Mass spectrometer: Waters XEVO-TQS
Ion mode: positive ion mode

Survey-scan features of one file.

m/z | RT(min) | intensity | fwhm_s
334.820 | 0.32 | 9.7e6 | 38
555.152 | 0.53 | 7.9e6 | 22
753.770 | 0.58 | 1.7e7 | 57
752.234 | 0.63 | 6.0e7 | 13
752.106 | 0.63 | 6.0e7 | 13
752.298 | 0.63 | 5.7e7 | 13
752.170 | 0.63 | 5.6e7 | 13
751.978 | 0.63 | 5.5e7 | 13
752.362 | 0.63 | 5.3e7 | 16
751.850 | 0.63 | 5.3e7 | 13
752.042 | 0.63 | 5.3e7 | 13
751.914 | 0.63 | 4.8e7 | 13
709.541 | 0.63 | 3.9e7 | 13
709.477 | 0.63 | 3.8e7 | 13
751.786 | 0.63 | 3.8e7 | 13
621.658 | 0.63 | 3.7e7 | 16
487.877 | 0.63 | 3.6e7 | 16
709.606 | 0.63 | 3.5e7 | 16
665.696 | 0.63 | 3.1e7 | 16
665.760 | 0.63 | 2.8e7 | 13
798.511 | 0.84 | 8.6e6 | 44
628.443 | 0.90 | 1.3e7 | 339
562.129 | 0.90 | 1.3e7 | 28
496.326 | 0.90 | 1.2e7 | 152
474.306 | 0.90 | 1.2e7 | 301
562.449 | 0.90 | 1.1e7 | 25
387.952 | 0.90 | 1.1e7 | 76
401.779 | 0.90 | 1.1e7 | 190
628.571 | 0.90 | 1.1e7 | 44
628.635 | 0.90 | 1.1e7 | 47
584.789 | 0.90 | 1.0e7 | 44
628.315 | 0.90 | 9.9e6 | 152
628.891 | 0.90 | 9.2e6 | 19
570.451 | 0.90 | 9.2e6 | 73
539.790 | 0.90 | 8.9e6 | 35
518.538 | 0.90 | 8.8e6 | 51
628.251 | 0.90 | 8.7e6 | 146
562.193 | 0.95 | 1.1e7 | 487
239.754 | 0.95 | 1.1e7 | 54
460.480 | 0.95 | 1.0e7 | 187
496.198 | 0.95 | 9.2e6 | 158
325.921 | 0.95 | 8.7e6 | 117
599.191 | 0.95 | 8.7e6 | 63
473.922 | 0.95 | 8.3e6 | 25
496.582 | 0.95 | 7.9e6 | 35
554.960 | 0.95 | 7.6e6 | 22
562.386 | 1.00 | 1.2e7 | 519
606.296 | 1.00 | 1.0e7 | 392
528.332 | 1.00 | 1.0e7 | 158
528.140 | 1.00 | 9.1e6 | 117
446.461 | 1.00 | 8.8e6 | 22
570.387 | 1.00 | 8.8e6 | 117
539.982 | 1.05 | 9.5e6 | 82
528.076 | 1.05 | 8.9e6 | 79
584.981 | 1.05 | 7.9e6 | 32
555.024 | 1.11 | 7.4e6 | 38
798.255 | 1.16 | 1.0e7 | 47
496.454 | 1.16 | 9.3e6 | 57
516.682 | 1.16 | 8.5e6 | 177
542.350 | 1.16 | 8.5e6 | 28
474.050 | 1.21 | 9.2e6 | 108
460.543 | 1.32 | 1.0e7 | 142
540.878 | 1.32 | 8.6e6 | 41
533.645 | 1.32 | 7.5e6 | 47
583.893 | 1.37 | 9.6e6 | 117
599.063 | 1.37 | 8.2e6 | 35
621.658 | 1.42 | 8.2e6 | 70
326.626 | 1.42 | 8.1e6 | 60
570.515 | 1.48 | 8.5e6 | 123
540.494 | 1.53 | 1.1e7 | 370
562.449 | 1.53 | 1.0e7 | 345
518.154 | 1.53 | 9.2e6 | 165
599.127 | 1.53 | 8.8e6 | 79
334.820 | 1.53 | 8.3e6 | 95
528.396 | 1.58 | 1.2e7 | 193
539.854 | 1.58 | 9.8e6 | 28
752.362 | 1.58 | 8.0e6 | 44
606.552 | 1.58 | 7.5e6 | 22
584.917 | 1.63 | 1.0e7 | 54
754.538 | 1.63 | 9.1e6 | 60
240.586 | 1.63 | 8.0e6 | 54
665.696 | 1.63 | 7.5e6 | 41
488.005 | 1.63 | 7.4e6 | 25
303.644 | 1.69 | 1.4e7 | 294
518.218 | 1.69 | 1.1e7 | 142
570.259 | 1.69 | 8.0e6 | 76
711.334 | 1.69 | 7.6e6 | 35
402.611 | 1.79 | 1.1e7 | 98
555.088 | 1.79 | 8.6e6 | 54
496.518 | 1.79 | 8.0e6 | 41
562.001 | 1.79 | 8.0e6 | 70
473.986 | 1.85 | 8.6e6 | 57
622.682 | 1.85 | 8.3e6 | 70
518.090 | 1.85 | 7.9e6 | 51
562.065 | 1.90 | 9.6e6 | 85
562.578 | 1.90 | 8.2e6 | 165
474.562 | 1.90 | 8.1e6 | 25
474.434 | 1.95 | 9.6e6 | 95
540.750 | 1.95 | 8.9e6 | 19
489.669 | 1.95 | 8.8e6 | 139
753.770 | 1.95 | 7.6e6 | 28
584.021 | 2.00 | 9.3e6 | 101
528.588 | 2.00 | 8.8e6 | 32
516.746 | 2.00 | 8.4e6 | 57
628.379 | 2.06 | 1.1e7 | 139
598.999 | 2.06 | 7.2e6 | 41
598.935 | 2.06 | 6.9e6 | 28
584.661 | 2.16 | 1.0e7 | 209
496.390 | 2.16 | 9.9e6 | 184
711.270 | 2.16 | 9.0e6 | 104
496.134 | 2.16 | 8.4e6 | 76
584.725 | 2.21 | 9.2e6 | 95
666.656 | 2.27 | 1.1e7 | 601
496.262 | 2.27 | 1.0e7 | 304
584.789 | 2.27 | 9.0e6 | 108
387.952 | 2.27 | 7.8e6 | 127
402.676 | 2.27 | 7.5e6 | 25
711.334 | 2.27 | 7.5e6 | 60
599.191 | 2.27 | 7.2e6 | 41
540.878 | 2.32 | 8.2e6 | 25
388.592 | 2.37 | 9.9e6 | 206
754.602 | 2.37 | 7.7e6 | 19
628.763 | 2.37 | 6.9e6 | 32
460.287 | 2.43 | 9.4e6 | 57
570.323 | 2.43 | 9.1e6 | 79
628.571 | 2.43 | 8.6e6 | 98
528.652 | 2.48 | 8.4e6 | 25
528.076 | 2.48 | 7.1e6 | 22
539.982 | 2.53 | 7.2e6 | 54
518.282 | 2.58 | 9.2e6 | 95
687.075 | 2.58 | 9.2e6 | 25
555.024 | 2.64 | 7.8e6 | 101
606.104 | 2.64 | 7.7e6 | 73
496.582 | 2.64 | 6.5e6 | 35
584.597 | 2.74 | 9.6e6 | 411
798.575 | 2.74 | 8.8e6 | 139
599.127 | 2.74 | 8.0e6 | 38
240.586 | 2.79 | 8.1e6 | 28
510.985 | 2.79 | 7.6e6 | 25
584.725 | 2.85 | 9.2e6 | 32
628.635 | 2.85 | 8.1e6 | 25
753.770 | 2.85 | 7.1e6 | 25
599.255 | 2.90 | 6.7e6 | 32
554.960 | 2.95 | 7.3e6 | 35
181.303 | 3.01 | 8.5e6 | 47
584.981 | 3.01 | 6.6e6 | 22
180.919 | 3.06 | 9.8e6 | 111
628.507 | 3.06 | 7.1e6 | 51
180.791 | 3.11 | 1.0e7 | 114
180.727 | 3.11 | 8.8e6 | 79
598.935 | 3.16 | 8.5e6 | 32
599.191 | 3.16 | 7.9e6 | 22
540.686 | 3.16 | 7.7e6 | 38
474.050 | 3.16 | 7.4e6 | 22
139.561 | 3.22 | 1.1e7 | 108
606.488 | 3.22 | 8.8e6 | 165
570.387 | 3.22 | 7.0e6 | 13
445.693 | 3.22 | 6.7e6 | 25
139.945 | 3.27 | 2.2e7 | 85
139.753 | 3.27 | 1.7e7 | 123
140.265 | 3.27 | 1.4e7 | 127
474.178 | 3.27 | 8.0e6 | 63
555.216 | 3.27 | 7.2e6 | 35
511.049 | 3.27 | 6.8e6 | 32
139.689 | 3.32 | 1.8e7 | 101
180.855 | 3.32 | 1.1e7 | 111
181.047 | 3.32 | 9.9e6 | 139
180.663 | 3.32 | 8.6e6 | 70
139.625 | 3.38 | 1.4e7 | 168
180.983 | 3.38 | 1.2e7 | 117
181.175 | 3.38 | 1.2e7 | 117
181.111 | 3.38 | 1.1e7 | 127
181.239 | 3.38 | 1.1e7 | 82
140.329 | 3.38 | 8.2e6 | 57
628.187 | 3.38 | 7.6e6 | 51
584.021 | 3.43 | 7.4e6 | 47
460.287 | 3.43 | 6.7e6 | 92
518.090 | 3.43 | 6.5e6 | 47
518.026 | 3.43 | 6.0e6 | 22
533.645 | 3.48 | 7.3e6 | 60
583.893 | 3.48 | 6.8e6 | 35
570.451 | 3.48 | 5.8e6 | 38
606.552 | 3.53 | 7.8e6 | 70
402.611 | 3.59 | 8.8e6 | 89
460.031 | 3.59 | 7.4e6 | 16
528.524 | 3.64 | 7.5e6 | 73
666.720 | 3.64 | 7.1e6 | 41
474.370 | 3.69 | 9.4e6 | 221
584.725 | 3.69 | 8.2e6 | 32
584.917 | 3.69 | 7.7e6 | 54
628.251 | 3.69 | 7.6e6 | 32
528.332 | 3.69 | 6.4e6 | 35
564.050 | 3.69 | 5.9e6 | 19
496.198 | 3.74 | 8.8e6 | 35
534.669 | 3.80 | 9.2e6 | 79
474.434 | 3.80 | 9.0e6 | 177
578.900 | 3.80 | 7.8e6 | 25
539.918 | 3.85 | 7.6e6 | 28
628.763 | 3.85 | 7.3e6 | 25
518.282 | 3.96 | 8.7e6 | 41
